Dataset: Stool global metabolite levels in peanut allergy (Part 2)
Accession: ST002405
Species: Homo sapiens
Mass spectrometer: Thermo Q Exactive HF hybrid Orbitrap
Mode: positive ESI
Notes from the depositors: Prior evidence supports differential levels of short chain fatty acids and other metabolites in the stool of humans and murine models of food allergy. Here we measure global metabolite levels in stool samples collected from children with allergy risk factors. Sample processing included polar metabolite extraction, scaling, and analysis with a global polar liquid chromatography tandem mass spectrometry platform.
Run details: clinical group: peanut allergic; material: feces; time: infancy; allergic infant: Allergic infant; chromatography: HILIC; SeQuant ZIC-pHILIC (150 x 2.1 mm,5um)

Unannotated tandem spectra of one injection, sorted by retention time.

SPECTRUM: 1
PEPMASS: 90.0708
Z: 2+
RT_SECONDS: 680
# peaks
'77.9450' '100'
'58.9393' '95'
'79.0548' '94'
'86.3597' '92'
'86.4028' '86'
'79.0185' '86'
'82.6928' '85'
'86.3021' '81'
'75.6815' '79'
'86.4095' '78'
'82.4485' '74'
'70.6992' '74'
'75.6465' '72'
'75.6352' '72'
'82.6069' '72'
'82.5732' '71'
'66.7136' '71'
'72.5095' '71'

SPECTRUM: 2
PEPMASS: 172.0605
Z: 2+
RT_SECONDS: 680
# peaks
'130.0501' '100'
'84.0451' '57'
'126.0553' '26'
'102.0555' '16'
'172.0603' '16'
'98.0606' '6'
'144.0665' '6'
'56.0506' '5'

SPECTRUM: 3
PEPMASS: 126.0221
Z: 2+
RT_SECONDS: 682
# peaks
'126.0221' '100'
'108.0117' '44'

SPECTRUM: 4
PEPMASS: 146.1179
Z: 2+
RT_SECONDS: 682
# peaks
'128.0709' '100'
'81.0342' '94'
'87.0446' '79'
'111.0444' '77'
'110.0605' '73'
'129.0548' '61'
'146.1173' '60'
'83.0498' '52'
'86.0606' '39'
'82.0659' '38'
'80.0502' '30'
'72.0453' '21'
'84.0452' '20'
'85.0292' '16'
'56.0504' '16'
'55.0553' '15'
'60.0818' '15'
'98.0610' '14'

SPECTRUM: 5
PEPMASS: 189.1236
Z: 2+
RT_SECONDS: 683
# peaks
'84.0814' '100'
'129.1024' '69'
'189.1234' '58'
'130.0863' '18'
'147.1127' '14'
'172.0968' '9'
'171.1131' '9'
'126.0914' '8'
'153.1020' '5'
'88.0399' '5'

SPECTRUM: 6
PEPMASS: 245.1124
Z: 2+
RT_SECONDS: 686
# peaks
'134.0449' '100'
'84.0451' '97'
'88.0399' '19'
'227.0658' '19'
'227.1024' '15'
'181.0609' '14'
'74.0244' '13'
'116.0346' '9'
'56.0504' '8'
'199.0716' '7'
'116.0710' '7'
'70.0659' '5'

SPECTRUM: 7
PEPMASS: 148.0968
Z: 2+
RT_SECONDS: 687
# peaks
'88.0399' '100'
'148.0968' '22'
'84.0451' '16'
'113.0599' '11'
'71.0499' '9'
'70.0294' '6'
'130.0863' '6'
'89.0238' '6'
'131.0539' '5'
'131.0708' '4'
'102.0553' '4'

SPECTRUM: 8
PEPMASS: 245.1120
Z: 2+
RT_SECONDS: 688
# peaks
'134.0449' '100'
'84.0451' '86'
'227.0664' '20'
'88.0400' '17'
'74.0244' '13'
'181.0609' '12'
'227.1027' '10'
'56.0504' '8'
'199.0713' '8'
'116.0345' '7'
'116.0708' '5'
'182.0447' '5'

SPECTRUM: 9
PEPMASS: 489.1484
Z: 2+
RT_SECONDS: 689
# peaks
'245.0769' '100'
'84.0451' '37'
'134.0449' '30'
'489.1465' '17'
'227.0662' '13'
'88.0400' '10'
'74.0244' '10'
'227.1027' '5'

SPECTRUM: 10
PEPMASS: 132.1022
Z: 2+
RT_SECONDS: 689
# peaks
'86.0607' '100'
'86.0971' '66'
'72.0451' '46'
'68.0503' '25'
'114.0553' '17'
'85.0293' '16'
'90.0556' '7'
'60.0452' '7'
'132.1024' '6'

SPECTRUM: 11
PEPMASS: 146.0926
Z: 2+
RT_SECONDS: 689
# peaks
'146.0925' '100'
'87.0447' '49'
'86.0608' '31'
'128.0706' '13'
'104.0709' '11'
'81.0342' '11'
'128.0821' '9'
'111.0445' '8'
'60.0564' '8'
'110.0604' '7'
'83.0499' '6'
'129.0547' '6'
'69.0343' '5'
'80.0501' '4'
'82.0660' '4'
'60.0816' '4'
'111.0555' '2'
'129.0651' '2'

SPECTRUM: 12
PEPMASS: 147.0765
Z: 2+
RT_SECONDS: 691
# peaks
'84.0451' '100'
'130.0500' '86'
'147.0765' '9'
'101.0716' '7'
'56.0504' '6'

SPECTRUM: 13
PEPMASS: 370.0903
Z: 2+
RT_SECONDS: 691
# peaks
'245.0768' '100'
'84.0450' '24'
'134.0449' '24'
'126.0221' '12'
'227.0661' '10'
'88.0400' '7'
'74.0243' '7'

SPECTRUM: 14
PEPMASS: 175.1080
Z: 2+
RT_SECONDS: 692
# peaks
'115.0869' '100'
'70.0659' '74'
'158.0811' '37'
'175.1075' '23'
'116.0710' '23'
'157.0973' '21'
'112.0762' '10'
'139.0865' '8'
'71.0498' '8'
'74.0244' '7'
'134.0452' '6'
'88.0402' '5'
'133.0974' '4'
'84.0451' '4'

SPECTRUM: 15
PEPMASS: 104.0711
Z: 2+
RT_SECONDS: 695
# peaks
'87.0447' '100'
'69.0343' '25'
'86.0607' '24'
'58.0660' '10'
'104.0711' '8'

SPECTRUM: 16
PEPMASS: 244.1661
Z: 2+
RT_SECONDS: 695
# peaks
'84.0814' '100'
'244.1657' '66'
'70.0659' '44'
'129.1026' '16'
'147.1129' '15'
'226.1551' '13'
'101.1079' '11'
'227.1388' '7'
'116.0708' '6'
'56.0504' '5'
'209.1292' '4'

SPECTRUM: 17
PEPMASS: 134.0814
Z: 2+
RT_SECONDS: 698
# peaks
'116.0709' '100'
'98.0606' '90'
'72.0452' '62'
'134.0815' '59'
'90.0555' '57'
'71.0500' '38'
'99.0446' '35'
'88.0399' '31'
'74.0244' '27'
'70.0658' '25'
'55.0188' '19'
'60.0455' '14'
'69.0344' '14'
'56.0505' '7'
'86.3599' '6'
'80.1500' '6'
'76.7034' '5'
'76.5851' '5'

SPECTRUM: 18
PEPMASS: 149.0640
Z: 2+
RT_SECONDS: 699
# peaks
'85.0483' '100'
'131.0538' '43'
'103.0588' '31'
'84.0450' '28'
'149.0638' '17'
'102.0555' '9'

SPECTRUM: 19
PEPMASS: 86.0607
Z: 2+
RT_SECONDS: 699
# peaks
'69.0343' '100'
'86.0607' '54'
'68.0503' '6'

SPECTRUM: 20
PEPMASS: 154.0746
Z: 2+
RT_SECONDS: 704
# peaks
'89.0555' '100'
'136.0638' '39'
'107.0658' '35'
'154.0743' '14'
'60.0574' '11'

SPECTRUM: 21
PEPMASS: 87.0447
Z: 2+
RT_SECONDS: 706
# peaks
'87.0447' '100'
'70.0376' '9'
'82.9486' '1'
'69.0343' '1'

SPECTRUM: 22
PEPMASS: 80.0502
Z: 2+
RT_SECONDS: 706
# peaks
'80.0502' '100'
'53.0395' '2'

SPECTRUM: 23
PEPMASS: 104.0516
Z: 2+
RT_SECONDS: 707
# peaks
'87.0447' '100'
'69.0343' '30'
'86.0607' '26'

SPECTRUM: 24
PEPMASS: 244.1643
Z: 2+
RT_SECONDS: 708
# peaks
'84.0814' '100'
'244.1656' '65'
'70.0659' '20'
'129.1024' '17'
'101.1078' '14'
'147.1128' '12'
'226.1552' '11'
'227.1387' '9'
'116.0711' '8'
'56.0504' '6'

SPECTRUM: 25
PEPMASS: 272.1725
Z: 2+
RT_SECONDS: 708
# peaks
'272.1717' '100'
'70.0659' '55'
'175.1191' '11'
'213.1235' '7'
'255.1453' '6'
'116.0708' '5'
'254.1611' '4'
'60.0566' '4'
'157.1082' '3'
'112.0874' '3'

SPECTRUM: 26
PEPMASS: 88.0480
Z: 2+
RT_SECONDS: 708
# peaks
'88.0481' '100'
'71.0386' '8'
'70.0658' '4'
'82.0517' '2'
'86.3688' '2'
'78.5242' '1'
'82.1644' '1'
'82.3193' '1'
'77.9476' '1'
'85.8925' '1'
'78.5480' '1'
'78.8153' '1'
'75.4594' '1'
'52.2852' '1'
'69.2103' '1'
'78.5911' '1'
'61.5453' '1'

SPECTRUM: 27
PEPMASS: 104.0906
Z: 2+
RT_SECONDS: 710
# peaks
'87.0448' '100'
'69.0343' '32'
'86.0608' '26'

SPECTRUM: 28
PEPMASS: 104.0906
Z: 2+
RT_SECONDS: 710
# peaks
'87.0448' '100'
'69.0343' '27'
'86.0608' '25'

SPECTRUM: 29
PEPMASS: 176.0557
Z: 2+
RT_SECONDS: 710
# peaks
'134.0450' '100'
'88.0400' '64'
'74.0244' '30'
'130.0976' '20'
'116.0346' '19'
'158.0450' '15'
'71.0499' '15'
'130.0501' '14'
'70.0296' '9'
'70.0659' '8'
'116.0905' '6'
'134.0810' '5'
'60.0565' '4'

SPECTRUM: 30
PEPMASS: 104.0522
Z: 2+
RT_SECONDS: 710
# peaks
'87.0447' '100'
'69.0343' '28'
'86.0608' '27'

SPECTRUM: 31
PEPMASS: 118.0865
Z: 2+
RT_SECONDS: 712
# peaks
'101.0602' '100'
'55.0551' '50'
'56.0504' '38'
'100.0763' '32'
'83.0498' '17'
'72.0816' '15'
'59.0500' '15'
'118.0867' '14'

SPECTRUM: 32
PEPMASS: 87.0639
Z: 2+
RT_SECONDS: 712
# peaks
'70.0377' '100'
'69.0343' '16'

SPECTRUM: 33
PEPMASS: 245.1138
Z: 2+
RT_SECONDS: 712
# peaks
'227.1029' '100'
'84.0451' '75'
'116.0709' '45'
'134.0449' '41'
'70.0659' '31'
'209.0562' '29'
'227.0664' '25'
'84.0814' '12'
'181.0972' '10'
'209.0912' '10'
'56.0504' '8'
'85.0846' '8'
'88.0400' '8'
'181.0607' '6'
'139.0504' '5'
'245.1134' '5'
'74.0247' '4'

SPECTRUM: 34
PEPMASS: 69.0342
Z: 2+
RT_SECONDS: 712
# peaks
'69.0343' '100'
'53.0032' '4'
'64.4113' '1'
'79.4193' '1'
'79.2829' '1'
'67.1373' '1'
'72.9481' '1'
'72.8655' '1'
'72.7334' '1'
'67.0364' '1'
'67.0624' '1'
'75.9995' '1'
'72.7731' '1'
'82.9045' '1'
'72.8120' '1'
'67.1056' '1'
'72.8615' '1'
'83.0155' '1'

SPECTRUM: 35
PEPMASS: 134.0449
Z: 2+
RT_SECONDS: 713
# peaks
'74.0244' '100'
'88.0399' '72'
'98.0606' '14'
'134.0450' '11'
'116.0346' '11'
'116.0706' '7'
'71.0499' '5'

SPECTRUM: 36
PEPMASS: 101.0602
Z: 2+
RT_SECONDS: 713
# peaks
'55.0551' '100'
'101.0602' '43'
'59.0501' '31'
'83.0498' '21'

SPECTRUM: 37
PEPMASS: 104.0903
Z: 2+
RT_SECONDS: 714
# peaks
'87.0447' '100'
'69.0343' '28'
'86.0607' '28'

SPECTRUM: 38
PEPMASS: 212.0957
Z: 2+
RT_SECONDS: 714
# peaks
'212.0952' '100'
'58.0660' '5'
'88.0763' '4'
'72.0816' '4'
'123.0112' '3'
'90.0919' '3'
'59.0500' '1'
'195.0764' '1'
'168.0692' '1'
'55.0552' '1'
'70.0661' '1'

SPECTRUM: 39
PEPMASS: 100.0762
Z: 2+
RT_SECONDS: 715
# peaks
'56.0504' '100'
'100.0762' '75'
'72.0815' '16'
'57.0343' '7'

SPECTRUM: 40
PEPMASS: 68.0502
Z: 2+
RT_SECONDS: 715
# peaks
'68.0503' '100'
'79.5608' '1'
'70.1138' '1'
'83.1340' '1'
'76.2084' '1'
'79.4783' '1'
'83.1397' '1'
'73.0681' '1'
'70.1925' '1'
'70.1191' '1'
'70.1247' '1'
'64.7798' '1'
'70.0152' '1'
'73.0190' '1'
'73.0893' '1'
'72.9574' '1'
'73.0938' '1'
'70.0091' '1'

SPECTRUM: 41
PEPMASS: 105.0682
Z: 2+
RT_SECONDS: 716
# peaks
'88.0481' '100'
'70.0376' '27'
'87.0640' '26'
'87.0448' '10'

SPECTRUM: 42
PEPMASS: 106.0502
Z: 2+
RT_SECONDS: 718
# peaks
'60.0452' '100'
'89.0488' '84'
'88.0400' '15'
'86.0606' '13'
'69.0343' '10'
'71.0380' '9'
'88.0645' '9'
'106.0503' '7'

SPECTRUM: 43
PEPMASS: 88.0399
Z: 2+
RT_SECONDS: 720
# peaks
'88.0401' '100'
'71.0382' '22'
'70.0297' '21'
'70.0660' '5'
'79.5525' '4'
'76.1925' '4'
'79.4838' '4'
'79.5354' '3'
'79.5415' '3'
'70.0378' '3'
'83.1171' '3'
'107.8680' '3'
'83.0834' '3'
'83.1280' '3'
'83.0141' '3'
'77.9352' '3'
'95.4247' '3'
'100.1146' '3'

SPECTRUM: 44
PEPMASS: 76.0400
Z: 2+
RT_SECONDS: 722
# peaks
'76.0401' '100'
'58.9303' '5'
'77.9352' '5'
'86.3568' '4'
'68.5723' '4'
'82.8521' '4'
'77.8515' '4'
'82.8105' '4'
'82.5757' '4'
'72.5684' '4'

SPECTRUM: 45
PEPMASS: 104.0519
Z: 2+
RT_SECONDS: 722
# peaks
'87.0448' '100'
'86.0607' '28'
'69.0343' '28'

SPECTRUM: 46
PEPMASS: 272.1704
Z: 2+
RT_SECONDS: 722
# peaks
'272.1717' '100'
'70.0659' '55'
'175.1190' '12'
'213.1232' '8'
'255.1453' '6'
'116.0710' '5'
'157.1084' '4'
'60.0565' '4'
'254.1614' '4'
'112.0872' '3'

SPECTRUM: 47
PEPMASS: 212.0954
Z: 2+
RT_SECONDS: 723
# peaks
'212.0952' '100'
'58.0660' '5'
'88.0763' '5'
'72.0815' '5'
'90.0920' '3'
'123.0113' '3'
'70.0659' '1'
'168.0690' '1'
'59.0499' '1'
'55.0551' '1'
'195.0770' '1'

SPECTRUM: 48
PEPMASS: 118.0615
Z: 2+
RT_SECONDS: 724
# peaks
'101.0602' '100'
'55.0551' '50'
'56.0504' '38'
'100.0762' '32'
'118.0613' '24'
'76.0400' '20'
'72.0564' '19'
'83.0498' '17'
'72.0815' '15'
'101.0351' '14'
'59.0500' '14'
'73.0404' '7'

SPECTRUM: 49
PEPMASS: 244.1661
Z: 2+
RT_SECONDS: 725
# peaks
'84.0815' '100'
'244.1657' '60'
'129.1025' '15'
'101.1078' '13'
'70.0659' '10'
'226.1553' '9'
'147.1130' '9'
'227.1388' '9'
'116.0707' '6'
'56.0504' '5'

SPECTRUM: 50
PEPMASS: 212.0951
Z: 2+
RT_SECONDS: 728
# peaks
'212.0951' '100'
'58.0660' '5'
'72.0815' '4'
'90.0919' '3'
'88.0763' '3'
'123.0111' '2'
'168.0687' '1'
'70.0657' '1'
'59.0500' '1'

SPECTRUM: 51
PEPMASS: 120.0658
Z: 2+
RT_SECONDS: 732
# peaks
'74.0608' '100'
'56.0504' '57'
'102.0554' '28'
'120.0661' '16'
'103.0396' '5'
'57.0344' '5'
'82.6294' '4'

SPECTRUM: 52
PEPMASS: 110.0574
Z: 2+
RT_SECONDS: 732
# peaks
'63.0490' '100'
'92.0469' '17'

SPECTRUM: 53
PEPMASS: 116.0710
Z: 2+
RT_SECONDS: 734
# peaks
'70.0659' '100'
'116.0709' '30'

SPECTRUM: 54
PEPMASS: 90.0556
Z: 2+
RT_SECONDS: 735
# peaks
'72.0816' '100'
'90.0558' '39'
'73.0849' '11'
'107.8814' '11'
'73.3729' '10'
'73.4690' '10'
'70.4495' '10'
'79.9169' '9'
'106.0652' '8'
'87.3132' '8'
'77.9462' '8'
'73.3080' '8'
'64.4169' '8'
'67.7080' '7'
'70.5487' '7'
'67.6030' '7'
'67.8340' '7'
'72.9810' '7'

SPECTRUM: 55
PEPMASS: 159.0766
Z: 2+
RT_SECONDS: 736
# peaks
'70.0659' '100'
'113.0713' '62'
'159.0765' '30'
'114.0552' '13'
'115.0870' '9'
'142.0864' '6'

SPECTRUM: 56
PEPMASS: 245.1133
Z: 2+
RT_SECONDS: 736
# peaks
'70.0659' '100'
'245.1132' '49'
'84.0815' '8'
'84.0450' '8'
'134.0448' '6'
'85.0847' '5'

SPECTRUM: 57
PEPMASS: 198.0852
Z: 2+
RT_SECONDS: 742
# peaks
'198.0851' '100'
'138.0524' '29'
'153.0638' '26'
'181.0583' '23'
'155.0791' '11'
'174.9914' '4'
'78.6246' '4'
'78.6562' '3'
'85.9699' '3'
'82.1164' '3'
'75.3449' '3'
'82.1418' '2'
'96.2159' '2'
'107.8699' '2'
'184.4820' '2'
'78.5151' '2'
'90.0153' '2'
'193.0029' '2'

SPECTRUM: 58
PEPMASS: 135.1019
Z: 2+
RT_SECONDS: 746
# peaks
'59.0501' '100'
'73.0657' '96'
'107.8801' '42'
'72.0532' '41'
'76.5520' '32'
'73.3969' '31'
'76.5470' '30'
'91.4628' '28'
'73.4980' '28'
'79.9149' '28'
'80.0359' '28'
'83.6026' '28'
'73.4192' '28'
'70.4329' '27'
'77.8065' '26'
'67.6449' '26'
'77.7601' '26'
'73.3922' '25'

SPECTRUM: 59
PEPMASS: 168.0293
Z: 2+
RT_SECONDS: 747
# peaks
'168.0292' '100'
'140.0343' '48'
'94.0293' '23'
'122.0239' '3'
'66.0347' '3'
'56.0504' '2'

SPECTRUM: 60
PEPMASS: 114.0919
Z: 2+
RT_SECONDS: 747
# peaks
'114.0917' '100'
'79.0549' '8'
'69.0707' '7'
'96.0814' '5'
'97.0652' '2'
'68.0502' '2'
'79.3404' '2'
'75.9105' '2'
'54.1251' '1'
'72.7816' '1'
'70.0660' '1'
'86.6113' '1'
'131.4579' '1'
'86.7198' '1'
'69.8422' '1'
'72.7606' '1'
'104.8817' '1'
'79.3185' '1'
